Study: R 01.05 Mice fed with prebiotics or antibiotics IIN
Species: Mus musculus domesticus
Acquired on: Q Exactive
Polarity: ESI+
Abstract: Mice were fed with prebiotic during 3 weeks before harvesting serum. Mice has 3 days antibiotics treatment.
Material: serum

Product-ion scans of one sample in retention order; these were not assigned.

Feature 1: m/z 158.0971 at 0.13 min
53.0396 ... 7
54.9478 ... 5
55.9354 ... 75
70.9429 ... 6
72.9381 ... 12
78.9980 ... 14
88.9693 ... 8
90.9484 ... 7
95.0500 ... 5
97.0085 ... 61
106.9927 ... 50
107.9513 ... 5
111.9690 ... 9
125.0031 ... 100
125.9616 ... 6
128.9513 ... 20
129.9795 ... 4
135.9458 ... 14
141.0188 ... 7
146.9619 ... 15
153.9565 ... 8
158.0970 ... 63

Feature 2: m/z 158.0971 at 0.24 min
53.0397 ... 7
55.9355 ... 72
70.9428 ... 7
72.9382 ... 10
78.9980 ... 13
88.9693 ... 5
90.9487 ... 6
95.0499 ... 4
97.0085 ... 67
106.9927 ... 51
107.9513 ... 5
111.9690 ... 8
112.0764 ... 3
125.0032 ... 100
125.9616 ... 6
128.9514 ... 17
129.9795 ... 4
135.9460 ... 11
141.0188 ... 7
146.9619 ... 13
153.9565 ... 7
158.0970 ... 61

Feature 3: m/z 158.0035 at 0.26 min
53.0397 ... 7
54.9478 ... 3
55.9354 ... 47
70.9428 ... 6
72.9380 ... 8
78.9980 ... 13
88.9694 ... 4
90.9486 ... 4
95.0502 ... 5
97.0084 ... 62
106.9927 ... 45
107.9512 ... 3
111.9689 ... 8
125.0032 ... 100
125.9614 ... 3
128.9513 ... 11
129.9795 ... 3
135.9457 ... 8
141.0007 ... 3
141.0188 ... 3
146.9615 ... 7
153.9565 ... 4

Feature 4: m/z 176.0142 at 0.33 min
55.9354 ... 48
68.9887 ... 3
72.9381 ... 7
78.9980 ... 11
88.9694 ... 8
90.9484 ... 4
97.0085 ... 48
102.0557 ... 3
106.9927 ... 47
107.9515 ... 4
125.0032 ... 100
125.9618 ... 5
128.9513 ... 27
130.0657 ... 4
135.9458 ... 15
146.9619 ... 20
148.0191 ... 3
148.0972 ... 3
153.9561 ... 9
158.0034 ... 23
158.9617 ... 5
176.0141 ... 14

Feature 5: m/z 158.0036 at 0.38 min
53.0396 ... 7
54.9480 ... 2
55.9354 ... 47
70.9427 ... 5
72.9381 ... 7
78.9980 ... 13
88.9693 ... 4
90.9486 ... 4
95.0500 ... 3
97.0085 ... 68
106.9928 ... 48
111.9691 ... 7
112.0766 ... 3
125.0032 ... 100
125.9618 ... 3
128.9513 ... 12
129.9795 ... 4
135.9458 ... 6
141.0185 ... 4
146.9621 ... 9
153.9566 ... 4
158.0039 ... 3

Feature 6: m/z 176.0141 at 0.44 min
55.9354 ... 50
71.9305 ... 3
72.9381 ... 8
78.9980 ... 12
88.9693 ... 7
90.9486 ... 3
97.0085 ... 49
102.0557 ... 2
106.9927 ... 54
107.9513 ... 5
125.0032 ... 100
125.9617 ... 6
128.9514 ... 23
130.0656 ... 3
135.9457 ... 12
146.9621 ... 17
148.0190 ... 3
148.0977 ... 3
153.9565 ... 8
158.0034 ... 24
158.9619 ... 5
176.0139 ... 13

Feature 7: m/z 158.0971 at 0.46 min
53.0397 ... 6
54.9479 ... 4
55.9354 ... 65
70.9428 ... 6
72.9382 ... 10
78.9980 ... 13
88.9695 ... 4
90.9487 ... 7
95.0501 ... 4
97.0085 ... 64
106.9928 ... 49
107.9511 ... 3
111.9691 ... 9
125.0032 ... 100
125.9618 ... 4
128.9514 ... 15
129.9796 ... 4
135.9461 ... 8
141.0009 ... 3
146.9618 ... 10
153.9567 ... 5
158.0971 ... 51

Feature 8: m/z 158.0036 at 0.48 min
53.0397 ... 6
54.9478 ... 3
55.9354 ... 40
70.9427 ... 4
72.9381 ... 7
78.9979 ... 14
88.9531 ... 3
88.9693 ... 3
90.9486 ... 4
95.0500 ... 3
97.0084 ... 67
106.9927 ... 42
107.9512 ... 4
111.9691 ... 7
125.0031 ... 100
125.9616 ... 3
128.9513 ... 9
129.9793 ... 3
135.9459 ... 7
141.0187 ... 3
146.9618 ... 9
153.9566 ... 5

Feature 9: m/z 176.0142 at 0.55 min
55.9354 ... 39
68.9905 ... 2
72.9381 ... 6
78.9979 ... 8
88.9694 ... 8
90.9487 ... 4
97.0084 ... 41
102.0555 ... 3
106.9927 ... 50
107.9514 ... 3
125.0032 ... 100
125.9615 ... 4
128.9514 ... 26
130.0656 ... 5
135.9460 ... 11
146.9619 ... 19
148.0978 ... 3
153.9563 ... 8
158.0034 ... 27
158.9620 ... 5
176.0140 ... 12

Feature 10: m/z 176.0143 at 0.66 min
52.0488 ... 2
55.9354 ... 51
72.9382 ... 8
78.9980 ... 10
88.9694 ... 9
90.9483 ... 6
97.0085 ... 47
102.0556 ... 3
106.9928 ... 52
107.9512 ... 6
125.0032 ... 100
125.9618 ... 7
128.9514 ... 36
130.0655 ... 4
135.9459 ... 17
146.9621 ... 25
148.0762 ... 4
152.8510 ... 2
153.9567 ... 12
158.0036 ... 25
158.9624 ... 9
176.0142 ... 11

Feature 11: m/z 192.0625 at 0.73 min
68.9335 ... 5
68.9831 ... 6
82.0149 ... 10
86.9936 ... 10
100.0253 ... 23
105.0043 ... 6
110.0093 ... 11
118.0356 ... 5
124.9234 ... 7
128.0200 ... 100
146.0302 ... 10
177.8008 ... 3

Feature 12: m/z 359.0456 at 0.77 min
61.9749 ... 1
62.9828 ... 27
90.9834 ... 1
118.1175 ... 2
122.9251 ... 4
132.0040 ... 8
134.8289 ... 2
138.0532 ... 3
146.0195 ... 4
160.0347 ... 2
189.0624 ... 2
199.9912 ... 12
204.0253 ... 6
226.0080 ... 2
243.8612 ... 2
255.0334 ... 6
257.0494 ... 2
269.0498 ... 25
287.0597 ... 5
301.0384 ... 7
315.0551 ... 2
359.0450 ... 100

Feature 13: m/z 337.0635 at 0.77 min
62.9827 ... 8
69.0973 ... 2
72.0816 ... 2
77.9700 ... 3
132.0040 ... 11
138.0532 ... 4
138.9413 ... 2
146.0193 ... 7
148.9019 ... 2
164.0307 ... 3
175.0458 ... 3
178.0093 ... 5
203.0774 ... 4
204.0254 ... 13
221.0876 ... 4
233.0518 ... 2
247.0691 ... 3
261.0492 ... 2
265.0667 ... 3
279.0573 ... 8
331.7836 ... 3
337.0629 ... 100

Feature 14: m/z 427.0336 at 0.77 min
62.9827 ... 32
96.9223 ... 6
122.9253 ... 19
191.0508 ... 6
199.9909 ... 36
255.0338 ... 15
323.0196 ... 7
334.8501 ... 7
381.0267 ... 100

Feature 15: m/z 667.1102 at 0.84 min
263.8568 ... 6
315.0804 ... 51
331.0547 ... 17
375.0190 ... 97
667.1089 ... 100

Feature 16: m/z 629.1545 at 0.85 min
62.9827 ... 5
132.0038 ... 12
138.0532 ... 3
146.0191 ... 3
160.0352 ... 2
175.0454 ... 4
178.0089 ... 3
203.0769 ... 6
204.0249 ... 13
217.0565 ... 3
221.0883 ... 3
233.0514 ... 3
247.0667 ... 3
261.0464 ... 2
279.0566 ... 7
315.0806 ... 13
337.0627 ... 100
629.1537 ... 33

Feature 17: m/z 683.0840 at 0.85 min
70.0619 ... 5
70.0662 ... 5
125.8615 ... 5
201.9104 ... 5
248.2951 ... 5
300.9974 ... 21
331.0549 ... 14
390.9920 ... 100
631.1895 ... 6
683.0841 ... 70

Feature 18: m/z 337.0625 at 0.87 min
62.9827 ... 8
132.0036 ... 12
138.0535 ... 4
146.0199 ... 5
160.0364 ... 2
172.1207 ... 2
175.0466 ... 3
178.0090 ... 5
203.0777 ... 8
204.0246 ... 13
221.0872 ... 4
227.1301 ... 2
232.1307 ... 2
233.0516 ... 4
235.0654 ... 2
261.0471 ... 2
279.0571 ... 8
337.0628 ... 100

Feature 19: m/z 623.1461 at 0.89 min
56.9658 ... 22
60.0747 ... 3
72.9603 ... 3
84.0447 ... 2
199.0760 ... 4
223.0695 ... 3
225.0551 ... 9
243.0656 ... 8
269.0446 ... 3
287.0547 ... 14
305.0657 ... 6
331.0546 ... 100
396.9665 ... 3
421.0276 ... 2

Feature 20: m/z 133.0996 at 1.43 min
69.0710 ... 5
70.0742 ... 14
86.0974 ... 25
87.1006 ... 100

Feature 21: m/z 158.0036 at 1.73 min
53.0397 ... 8
54.9479 ... 2
55.9355 ... 12
56.0504 ... 3
70.0661 ... 3
70.9428 ... 3
78.9980 ... 15
84.0816 ... 2
95.0501 ... 4
97.0085 ... 62
106.9928 ... 47
111.9693 ... 5
112.0766 ... 3
125.0032 ... 100
128.9514 ... 3
129.9794 ... 2
141.0188 ... 3
158.0032 ... 3

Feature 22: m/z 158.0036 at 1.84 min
53.0397 ... 7
55.9354 ... 13
70.9428 ... 3
72.9380 ... 2
78.9980 ... 14
84.0817 ... 3
95.0501 ... 4
97.0085 ... 66
106.9927 ... 48
111.9692 ... 5
112.0765 ... 4
125.0032 ... 100
128.9516 ... 3
141.0182 ... 2
146.9620 ... 3
158.0036 ... 3

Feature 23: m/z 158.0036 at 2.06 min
53.0397 ... 8
54.9478 ... 2
55.9355 ... 19
70.9427 ... 3
72.9380 ... 3
78.9980 ... 15
84.0815 ... 3
95.0500 ... 4
95.0864 ... 2
97.0085 ... 71
106.9927 ... 51
111.9689 ... 5
112.0765 ... 3
125.0032 ... 100
128.9513 ... 4
129.9796 ... 3
135.9459 ... 3
141.0189 ... 3
146.9618 ... 2
158.0036 ... 2

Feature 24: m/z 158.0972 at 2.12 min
53.0397 ... 7
55.9354 ... 24
60.9875 ... 2
70.9427 ... 2
72.9381 ... 3
78.9980 ... 15
90.9487 ... 3
95.0500 ... 4
97.0085 ... 68
106.9928 ... 44
111.9692 ... 5
112.0763 ... 3
125.0032 ... 100
128.9516 ... 6
129.9793 ... 3
135.9456 ... 2
141.0189 ... 5
146.9618 ... 5
153.9565 ... 3
158.0970 ... 49

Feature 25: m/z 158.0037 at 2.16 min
53.0396 ... 6
55.9355 ... 20
60.9876 ... 2
70.9428 ... 4
72.9381 ... 2
78.9981 ... 14
95.0501 ... 4
95.0864 ... 3
97.0085 ... 69
106.9928 ... 50
111.9692 ... 5
112.0764 ... 3
125.0032 ... 100
128.9517 ... 4
129.9795 ... 2
135.9457 ... 2
141.0183 ... 3
146.9620 ... 3
158.0042 ... 2

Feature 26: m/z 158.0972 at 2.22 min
53.0397 ... 5
55.9354 ... 24
70.9428 ... 4
72.9381 ... 4
78.9980 ... 14
90.9485 ... 2
95.0500 ... 4
97.0085 ... 61
106.9928 ... 45
107.9512 ... 2
111.9689 ... 5
112.0760 ... 2
125.0032 ... 100
128.9513 ... 7
129.9796 ... 3
135.9458 ... 4
141.0184 ... 3
146.9618 ... 4
158.0970 ... 46

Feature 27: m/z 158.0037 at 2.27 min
53.0397 ... 8
54.9480 ... 3
55.9355 ... 17
70.9427 ... 3
72.9381 ... 3
78.9981 ... 16
95.0500 ... 4
97.0085 ... 61
106.9928 ... 44
111.9686 ... 5
112.0763 ... 3
125.0033 ... 100
128.9514 ... 4
129.9794 ... 2
130.0089 ... 2
135.9460 ... 3
141.0186 ... 3
146.9620 ... 3
158.0038 ... 3

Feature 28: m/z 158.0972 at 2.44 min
53.0396 ... 6
55.9355 ... 24
70.9427 ... 3
72.9380 ... 5
78.9981 ... 14
88.9535 ... 2
90.9484 ... 3
95.0500 ... 4
95.0863 ... 2
97.0085 ... 67
106.9928 ... 43
111.9692 ... 7
112.0765 ... 3
125.0032 ... 100
125.9615 ... 3
128.9515 ... 6
129.9795 ... 3
135.9459 ... 4
141.0182 ... 5
146.9620 ... 5
153.9565 ... 2
158.0971 ... 44

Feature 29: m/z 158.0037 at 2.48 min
53.0397 ... 6
54.9479 ... 2
55.9355 ... 21
70.9427 ... 4
72.9380 ... 3
78.9980 ... 15
90.9484 ... 2
95.0500 ... 4
97.0085 ... 60
106.9928 ... 48
111.9693 ... 6
112.0766 ... 2
125.0032 ... 100
128.9512 ... 5
129.9793 ... 2
135.9458 ... 2
146.9622 ... 2

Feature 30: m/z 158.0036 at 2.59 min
53.0397 ... 7
55.9354 ... 17
70.9428 ... 3
72.9381 ... 3
78.9980 ... 13
88.9534 ... 2
95.0499 ... 5
97.0084 ... 65
106.9927 ... 47
107.9509 ... 2
111.9691 ... 8
112.0763 ... 3
125.0032 ... 100
128.9515 ... 5
129.9796 ... 3
135.9458 ... 2
141.0187 ... 2
146.9617 ... 3
153.9565 ... 2

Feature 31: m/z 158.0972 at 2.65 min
53.0397 ... 6
55.9354 ... 25
70.9428 ... 4
72.9380 ... 3
78.9980 ... 12
88.9692 ... 2
90.9487 ... 3
95.0500 ... 5
97.0085 ... 66
106.9927 ... 48
107.9513 ... 2
111.9693 ... 6
112.0766 ... 2
125.0032 ... 100
125.9614 ... 2
128.9512 ... 6
135.9461 ... 3
141.0188 ... 4
146.9620 ... 5
153.9566 ... 3
158.0971 ... 45

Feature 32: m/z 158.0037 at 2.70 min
53.0397 ... 6
54.9479 ... 3
55.9355 ... 19
70.9427 ... 4
78.9980 ... 14
90.9487 ... 3
95.0500 ... 5
97.0085 ... 66
106.9927 ... 46
111.9694 ... 6
112.0762 ... 3
125.0032 ... 100
128.9513 ... 5
129.9798 ... 4
135.9459 ... 2
141.0191 ... 2
146.9614 ... 3
158.0036 ... 3

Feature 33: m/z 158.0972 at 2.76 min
53.0397 ... 7
55.9355 ... 27
70.9428 ... 4
72.9380 ... 4
78.9980 ... 14
88.9531 ... 3
90.9489 ... 3
95.0501 ... 4
97.0085 ... 65
106.9928 ... 48
107.9509 ... 2
111.9691 ... 8
112.0763 ... 4
125.0032 ... 100
125.9615 ... 3
128.9515 ... 6
129.9794 ... 3
135.9459 ... 4
141.0012 ... 2
141.0185 ... 4
146.9619 ... 4
158.0971 ... 45

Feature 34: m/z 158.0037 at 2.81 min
53.0397 ... 6
55.9354 ... 19
58.0661 ... 2
70.9427 ... 4
72.9381 ... 3
78.9980 ... 14
95.0501 ... 4
97.0085 ... 62
106.9928 ... 44
111.9693 ... 6
112.0766 ... 2
125.0032 ... 100
128.9515 ... 5
129.9798 ... 2
135.9461 ... 4
141.0011 ... 2
141.0188 ... 2
146.9617 ... 4
153.9567 ... 2
158.0037 ... 2

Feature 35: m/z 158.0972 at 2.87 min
53.0397 ... 7
54.9478 ... 3
55.9354 ... 24
70.9427 ... 4
72.9380 ... 4
78.9980 ... 13
88.9531 ... 3
90.9485 ... 2
95.0501 ... 5
97.0085 ... 64
106.9928 ... 44
107.9509 ... 2
111.9690 ... 7
112.0767 ... 3
125.0032 ... 100
125.9618 ... 4
128.9513 ... 5
135.9462 ... 3
141.0187 ... 4
146.9616 ... 4
153.9568 ... 3
158.0970 ... 41

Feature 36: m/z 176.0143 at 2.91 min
55.9354 ... 22
56.0504 ... 4
72.9383 ... 3
78.9980 ... 10
88.9692 ... 2
97.0084 ... 50
102.0560 ... 3
106.9928 ... 48
107.9514 ... 2
125.0032 ... 100
128.9513 ... 13
130.0657 ... 3
135.9460 ... 5
146.9619 ... 8
148.0978 ... 3
153.9566 ... 3
158.0034 ... 23
158.9619 ... 4
176.0139 ... 10

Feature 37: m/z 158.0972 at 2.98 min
53.0396 ... 5
55.9355 ... 28
70.9428 ... 4
72.9380 ... 5
78.9980 ... 15
90.9485 ... 3
95.0499 ... 4
97.0085 ... 62
106.9928 ... 48
107.9510 ... 2
111.9689 ... 5
112.0765 ... 2
125.0032 ... 100
125.9610 ... 2
128.9513 ... 9
129.9796 ... 3
135.9460 ... 4
141.0185 ... 5
146.9618 ... 4
153.9558 ... 3
158.0970 ... 45

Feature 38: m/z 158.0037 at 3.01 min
53.0397 ... 7
55.9355 ... 18
70.9427 ... 5
72.9381 ... 3
78.9980 ... 14
90.9486 ... 2
95.0500 ... 4
97.0085 ... 63
106.9928 ... 43
111.9692 ... 6
112.0764 ... 2
125.0032 ... 100
128.9515 ... 4
129.9797 ... 2
135.9457 ... 3
141.0190 ... 2
146.9618 ... 3

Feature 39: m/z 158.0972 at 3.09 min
53.0397 ... 7
55.9355 ... 28
70.9428 ... 4
72.9381 ... 4
78.9979 ... 13
88.9532 ... 2
90.9486 ... 2
95.0501 ... 5
95.0864 ... 3
97.0085 ... 65
106.9928 ... 48
111.9693 ... 7
112.0759 ... 2
125.0032 ... 100
125.9613 ... 2
128.9513 ... 6
135.9458 ... 5
141.0189 ... 4
146.9625 ... 6
153.9570 ... 2
158.0971 ... 43

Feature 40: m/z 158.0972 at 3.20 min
53.0396 ... 7
55.9355 ... 29
70.9428 ... 3
72.9382 ... 5
78.9979 ... 13
84.0817 ... 2
90.9485 ... 3
95.0501 ... 4
97.0085 ... 66
106.9928 ... 48
107.9512 ... 2
111.9693 ... 7
112.0764 ... 3
125.0032 ... 100
125.9618 ... 2
128.9513 ... 6
135.9459 ... 4
141.0011 ... 2
141.0189 ... 5
146.9620 ... 5
153.9570 ... 4
158.0972 ... 46

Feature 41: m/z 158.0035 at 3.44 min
53.0397 ... 7
54.9479 ... 3
55.9354 ... 23
70.9428 ... 5
72.9380 ... 4
78.9980 ... 14
84.0818 ... 2
95.0498 ... 5
97.0085 ... 64
106.9928 ... 48
111.9691 ... 6
112.0768 ... 3
125.0032 ... 100
125.9617 ... 2
128.9512 ... 5
129.9794 ... 3
135.9457 ... 3
141.0187 ... 3
146.9619 ... 5
153.9563 ... 2

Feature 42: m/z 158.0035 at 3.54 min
53.0396 ... 6
55.9354 ... 23
70.9427 ... 5
72.9382 ... 3
78.9979 ... 15
90.9487 ... 3
95.0499 ... 5
97.0084 ... 61
106.9928 ... 48
111.9693 ... 7
125.0032 ... 100
128.9512 ... 6
135.9458 ... 3
141.0015 ... 3
146.9617 ... 5
158.0037 ... 2

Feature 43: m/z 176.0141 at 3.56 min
55.9354 ... 23
56.0504 ... 3
67.9216 ... 4
67.9250 ... 5
78.9980 ... 11
88.9693 ... 6
90.9489 ... 3
97.0084 ... 54
102.0555 ... 4
106.9927 ... 53
107.9511 ... 3
125.0032 ... 100
128.9514 ... 14
130.0655 ... 3
135.9458 ... 7
146.9618 ... 8
148.0194 ... 3
148.0972 ... 5
153.9565 ... 5
158.0033 ... 25
158.0815 ... 3
176.0137 ... 10

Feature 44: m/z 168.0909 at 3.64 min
67.9358 ... 2
80.9459 ... 3
94.0662 ... 2
103.0551 ... 4
105.0620 ... 4
105.9641 ... 5
109.0562 ... 2
116.9670 ... 13
120.0815 ... 100
121.0848 ... 25
122.0884 ... 64
133.0562 ... 3
139.9826 ... 7
151.0665 ... 2
168.0928 ... 5

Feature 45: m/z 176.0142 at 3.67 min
55.9354 ... 21
56.0506 ... 2
72.9383 ... 3
78.9979 ... 11
88.9695 ... 4
90.9489 ... 3
97.0085 ... 44
102.0558 ... 5
106.9928 ... 47
107.9516 ... 2
125.0032 ... 100
125.9614 ... 2
128.9515 ... 14
130.0656 ... 3
135.9461 ... 5
146.9617 ... 10
148.0977 ... 4
153.9564 ... 2
158.0036 ... 23
158.9615 ... 3
176.0146 ... 12

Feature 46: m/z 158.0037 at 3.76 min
53.0396 ... 9
54.9480 ... 2
55.9355 ... 20
70.9427 ... 4
72.9381 ... 3
78.9980 ... 13
88.9691 ... 2
95.0499 ... 4
97.0085 ... 67
106.9928 ... 54
111.9692 ... 10
112.0764 ... 2
125.0032 ... 100
128.9519 ... 6
129.9794 ... 4
135.9458 ... 3
146.9621 ... 3

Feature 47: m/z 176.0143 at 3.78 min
55.9354 ... 22
72.9383 ... 3
78.9979 ... 11
88.9693 ... 3
90.9487 ... 4
97.0085 ... 44
102.0558 ... 3
106.9927 ... 50
120.0245 ... 3
125.0032 ... 100
128.9512 ... 12
130.0503 ... 2
130.0656 ... 3
135.9460 ... 7
146.9617 ... 8
148.0192 ... 3
148.0976 ... 3
153.9567 ... 4
158.0034 ... 27
158.0821 ... 3
158.9623 ... 2
176.0140 ... 14

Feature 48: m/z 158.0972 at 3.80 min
53.0396 ... 6
55.9355 ... 28
70.9428 ... 5
72.9380 ... 5
78.9979 ... 14
88.9534 ... 2
88.9692 ... 3
90.9486 ... 2
95.0500 ... 5
97.0085 ... 62
106.9927 ... 46
111.9692 ... 7
112.0761 ... 2
125.0032 ... 100
125.9615 ... 3
128.9513 ... 8
129.9799 ... 3
135.9461 ... 4
141.0194 ... 5
146.9620 ... 6
153.9568 ... 2
158.0970 ... 43

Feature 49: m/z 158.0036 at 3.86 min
53.0396 ... 6
54.9479 ... 3
55.9355 ... 20
70.9427 ... 4
72.9382 ... 3
78.9980 ... 14
84.0818 ... 2
88.9534 ... 2
90.9486 ... 3
95.0501 ... 4
95.0864 ... 3
97.0085 ... 63
106.9928 ... 47
111.9691 ... 8
112.0765 ... 3
125.0032 ... 100
128.9514 ... 7
129.9794 ... 4
135.9458 ... 3
146.9619 ... 5
153.9574 ... 2
158.0040 ... 2

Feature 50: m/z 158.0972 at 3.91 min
53.0397 ... 7
54.9478 ... 3
55.9355 ... 30
70.9427 ... 4
72.9380 ... 4
78.9980 ... 17
90.9485 ... 2
95.0500 ... 4
97.0085 ... 64
106.9928 ... 46
111.9693 ... 8
125.0032 ... 100
128.9513 ... 8
129.9794 ... 3
130.0869 ... 2
135.9459 ... 5
141.0010 ... 2
141.0190 ... 4
146.9621 ... 6
153.9561 ... 2
158.0970 ... 45

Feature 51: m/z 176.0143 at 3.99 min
55.9354 ... 24
56.0506 ... 2
72.9382 ... 4
78.9980 ... 10
88.9693 ... 4
90.9490 ... 3
97.0086 ... 40
102.0558 ... 3
106.9928 ... 45
107.9511 ... 3
120.0815 ... 2
125.0032 ... 100
125.9617 ... 4
128.9512 ... 13
130.0659 ... 4
135.9460 ... 7
146.9616 ... 8
148.0196 ... 3
150.9059 ... 2
153.9567 ... 3
158.0036 ... 21
176.0144 ... 12

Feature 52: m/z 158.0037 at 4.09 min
53.0396 ... 8
54.9479 ... 3
55.9355 ... 26
70.9427 ... 5
72.9380 ... 4
78.9980 ... 13
88.9533 ... 2
95.0500 ... 4
97.0085 ... 66
106.9928 ... 50
111.9690 ... 8
112.0764 ... 2
125.0032 ... 100
128.9511 ... 6
129.9795 ... 4
135.9460 ... 4
141.0010 ... 2
141.0187 ... 2
146.9621 ... 4
148.0188 ... 3
153.9563 ... 2
158.0040 ... 2

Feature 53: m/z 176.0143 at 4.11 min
55.9355 ... 19
56.0504 ... 3
72.9382 ... 4
78.9980 ... 10
88.9693 ... 4
90.9485 ... 3
97.0085 ... 49
102.0557 ... 4
106.9928 ... 45
107.9514 ... 3
125.0032 ... 100
128.9513 ... 14
130.0665 ... 2
135.9458 ... 10
146.9620 ... 10
148.0978 ... 4
153.9569 ... 3
158.0035 ... 27
158.9619 ... 3
176.0138 ... 15

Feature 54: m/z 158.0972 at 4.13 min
53.0397 ... 6
55.9355 ... 30
70.9428 ... 4
72.9381 ... 4
78.9980 ... 16
88.9694 ... 3
90.9486 ... 2
95.0500 ... 5
97.0085 ... 68
106.9928 ... 48
111.9690 ... 5
112.0761 ... 3
125.0032 ... 100
125.9618 ... 2
128.9515 ... 9
129.9795 ... 3
135.9459 ... 4
141.0007 ... 3
141.0184 ... 4
146.9617 ... 6
158.0972 ... 44

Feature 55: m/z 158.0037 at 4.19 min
53.0396 ... 5
55.9355 ... 17
72.9382 ... 3
78.9981 ... 16
95.0498 ... 2
97.0085 ... 65
106.9928 ... 50
125.0033 ... 100
128.9517 ... 3
141.0187 ... 2
146.9619 ... 3
153.9565 ... 3
158.0035 ... 2

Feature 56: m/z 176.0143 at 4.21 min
55.9354 ... 10
60.9877 ... 2
72.9381 ... 2
78.9980 ... 10
88.9695 ... 2
97.0085 ... 42
102.0556 ... 4
106.9928 ... 44
125.0032 ... 100
128.9517 ... 6
130.0657 ... 4
135.9463 ... 2
146.9621 ... 5
148.0194 ... 2
148.0975 ... 3
158.0034 ... 27
158.0821 ... 2
159.0680 ... 3
176.0137 ... 10

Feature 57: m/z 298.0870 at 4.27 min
152.0575 ... 57
161.0712 ... 8
166.0730 ... 100
177.0665 ... 20
189.0668 ... 65
205.0984 ... 7
206.0932 ... 86
217.0979 ... 8

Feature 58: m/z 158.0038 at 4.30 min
53.0396 ... 2
55.9355 ... 14
70.0661 ... 3
78.9979 ... 13
95.0500 ... 2
97.0085 ... 61
98.0608 ... 3
106.9928 ... 45
112.0764 ... 3
125.0032 ... 100
128.9512 ... 3
130.0089 ... 2
130.0662 ... 2
146.9615 ... 3

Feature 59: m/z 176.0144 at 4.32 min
55.9354 ... 9
56.0506 ... 4
78.9981 ... 11
81.0343 ... 3
88.9693 ... 3
97.0085 ... 47
102.0556 ... 4
106.9927 ... 51
120.0242 ... 2
125.0032 ... 100
128.9517 ... 5
130.0088 ... 3
130.0661 ... 3
135.9459 ... 3
146.9621 ... 2
148.0196 ... 4
148.0977 ... 3
158.0036 ... 27
158.0815 ... 2
176.0140 ... 13

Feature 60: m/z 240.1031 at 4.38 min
72.9706 ... 7
111.9295 ... 5
118.8737 ... 5
139.9270 ... 6
240.1028 ... 100
